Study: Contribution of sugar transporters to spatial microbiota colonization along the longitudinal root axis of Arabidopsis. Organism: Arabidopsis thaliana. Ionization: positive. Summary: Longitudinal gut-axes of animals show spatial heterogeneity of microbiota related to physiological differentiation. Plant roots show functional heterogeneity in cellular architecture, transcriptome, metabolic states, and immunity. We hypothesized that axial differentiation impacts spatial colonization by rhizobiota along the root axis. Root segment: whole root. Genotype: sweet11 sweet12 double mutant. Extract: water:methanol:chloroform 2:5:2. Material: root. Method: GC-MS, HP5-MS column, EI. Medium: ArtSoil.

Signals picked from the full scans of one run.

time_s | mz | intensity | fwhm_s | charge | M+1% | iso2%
938 | 188.1 | 8.4e3 | 2 | - | - | -
938 | 215.1 | 8.0e3 | 2 | - | - | -
938 | 213.1 | 7.5e3 | 2 | 1 | 21 | -
938 | 112.1 | 7.4e3 | 2 | - | - | -
938 | 241.1 | 7.2e3 | 2 | 1 | 22 | -
938 | 199.1 | 7.1e3 | 2 | 1 | 25 | -
938 | 135.1 | 7.0e3 | 2 | 1 | 17 | 26
938 | 107.0 | 6.7e3 | 2 | - | - | -
938 | 157.0 | 6.5e3 | 2 | - | - | -
938 | 195.1 | 6.1e3 | 2 | - | - | -
938 | 121.1 | 5.7e3 | 2 | - | - | -
938 | 96.1 | 5.6e3 | 2 | - | - | -
938 | 115.1 | 5.6e3 | 2 | - | - | -
938 | 174.1 | 5.4e3 | 2 | - | - | -
938 | 82.1 | 5.3e3 | 2 | - | - | -
938 | 154.1 | 4.9e3 | 2 | - | - | -
938 | 230.1 | 4.7e3 | 2 | - | - | -
938 | 68.1 | 4.7e3 | 2 | - | - | -
938 | 91.1 | 4.6e3 | 2 | - | - | -
938 | 87.0 | 4.5e3 | 2 | - | - | -
938 | 255.1 | 4.4e3 | 2 | - | - | -
938 | 311.2 | 3.7e3 | 2 | - | - | -
938 | 182.1 | 3.4e3 | 2 | - | - | -
938 | 139.1 | 3.2e3 | 2 | - | - | -
938 | 216.1 | 3.0e3 | 2 | - | - | -
938 | 153.1 | 3.0e3 | 1 | - | - | -
938 | 155.1 | 2.9e3 | 2 | - | - | -
938 | 88.0 | 2.8e3 | 2 | - | - | -
938 | 106.0 | 2.6e3 | 3 | - | - | -
938 | 175.0 | 2.4e3 | 3 | - | - | -
938 | 90.0 | 2.2e3 | 2 | - | - | -
938 | 141.1 | 2.1e3 | 2 | - | - | -
938 | 256.1 | 1.6e3 | 2 | - | - | -
938 | 297.1 | 1.6e3 | 1 | - | - | -
938 | 239.1 | 1.5e3 | 1 | 1 | 23 | -
938 | 299.2 | 1.1e4 | 2 | 1 | 23 | 8
938 | 283.2 | 7.0e3 | 2 | 1 | 28 | -
938 | 125.1 | 5.2e3 | 2 | - | - | -
938 | 361.1 | 5.0e3 | 2 | 1 | 35 | -
938 | 327.3 | 4.7e3 | 2 | - | - | -
